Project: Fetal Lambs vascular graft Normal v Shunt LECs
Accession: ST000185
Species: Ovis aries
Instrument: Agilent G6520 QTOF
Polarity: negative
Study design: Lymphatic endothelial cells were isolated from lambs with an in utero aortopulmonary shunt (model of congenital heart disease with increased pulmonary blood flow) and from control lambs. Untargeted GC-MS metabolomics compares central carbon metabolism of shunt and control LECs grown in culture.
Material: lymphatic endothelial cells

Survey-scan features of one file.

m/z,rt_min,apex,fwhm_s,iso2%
172.830,3.81,1.1e3,121,-
496.889,3.81,1.0e3,26,-
402.977,3.81,9.8e2,6,-
361.014,3.81,9.3e2,13,-
280.984,3.82,1.2e3,9,-
138.941,3.82,9.7e2,14,-
420.863,3.82,9.5e2,9,-
424.836,3.84,1.2e3,43,-
414.818,3.84,1.1e3,40,-
186.966,3.84,1.1e3,19,-
280.238,3.86,1.2e3,17,-
249.974,3.86,1.0e3,5,-
416.808,3.86,9.4e2,19,-
422.846,3.86,9.3e2,13,-
1010.033,3.86,7.7e2,9,-
325.309,3.87,1.2e3,22,-
293.190,3.87,8.8e2,8,-
352.855,3.87,8.5e2,8,-
196.876,3.89,1.3e3,52,-
277.201,3.89,1.1e3,13,-
351.234,3.89,8.0e2,6,-
249.976,3.91,9.3e2,21,-
486.939,3.91,9.2e2,34,-
396.213,3.91,8.4e2,30,-
498.877,3.91,7.7e2,26,-
138.942,3.94,1.2e3,20,-
807.991,3.94,1.2e3,122,-
330.982,3.94,8.5e2,30,-
446.893,3.94,8.0e2,16,-
412.837,3.97,1.4e3,13,-
247.059,3.97,1.3e3,28,-
706.989,3.97,1.2e3,7,-
544.964,3.97,1.0e3,70,-
303.992,3.97,7.9e2,7,-
276.948,3.99,1.5e3,9,-
165.000,3.99,1.2e3,33,-
337.312,3.99,9.4e2,21,-
420.851,3.99,9.2e2,10,-
134.875,3.99,9.0e2,51,-
470.884,3.99,8.5e2,6,-
184.960,3.99,7.7e2,15,-
156.951,4.01,1.1e3,24,-
402.980,4.01,9.2e2,15,-
138.944,4.01,8.9e2,15,-
176.930,4.01,8.4e2,41,-
280.986,4.04,1.3e3,7,-
134.975,4.04,8.0e2,23,-
293.186,4.06,9.5e2,10,-
468.892,4.06,8.7e2,16,-
230.984,4.07,1.4e3,25,-
232.925,4.07,1.1e3,7,-
174.955,4.07,9.5e2,13,-
143.020,4.07,9.4e2,30,-
381.248,4.07,8.5e2,19,-
401.235,4.11,1.4e3,23,-
422.852,4.11,8.7e2,11,-
412.840,4.16,1.3e3,8,-
401.240,4.16,1.1e3,20,-
218.926,4.16,1.1e3,61,-
434.871,4.16,9.6e2,8,-
278.944,4.17,1.3e3,127,-
361.011,4.17,1.1e3,33,-
365.016,4.17,9.4e2,26,-
350.840,4.17,7.9e2,12,-
984.995,4.19,1.1e3,64,-
186.967,4.19,9.8e2,6,-
344.966,4.19,8.1e2,11,-
470.894,4.19,8.1e2,12,-
252.099,4.21,1.1e3,8,-
235.178,4.21,9.9e2,16,-
342.961,4.21,9.0e2,27,-
161.002,4.21,8.1e2,11,-
286.273,4.22,1.2e3,27,-
410.857,4.24,1.5e3,10,-
247.055,4.24,1.3e3,9,-
223.022,4.24,9.0e2,25,-
262.931,4.24,8.2e2,10,-
414.818,4.26,1.1e3,20,-
216.923,4.27,1.4e3,19,-
295.230,4.27,1.4e3,29,-
470.883,4.29,1.2e3,6,-
434.875,4.29,8.5e2,7,-
130.088,4.31,7.7e2,18,-
280.983,4.32,1.2e3,12,-
218.924,4.32,1.2e3,8,-
406.860,4.32,9.4e2,14,-
286.976,4.32,8.7e2,23,-
486.934,4.32,8.5e2,10,-
436.859,4.34,1.4e3,66,-
222.025,4.34,1.0e3,11,-
184.960,4.34,9.2e2,19,-
402.977,4.34,8.4e2,12,-
247.059,4.37,1.4e3,6,-
438.858,4.37,1.3e3,28,-
134.975,4.37,1.2e3,26,-
412.838,4.37,1.1e3,10,-
994.030,4.39,1.2e3,119,-
969.001,4.39,1.2e3,42,-
445.189,4.41,1.3e3,6,-
352.226,4.41,8.9e2,13,-
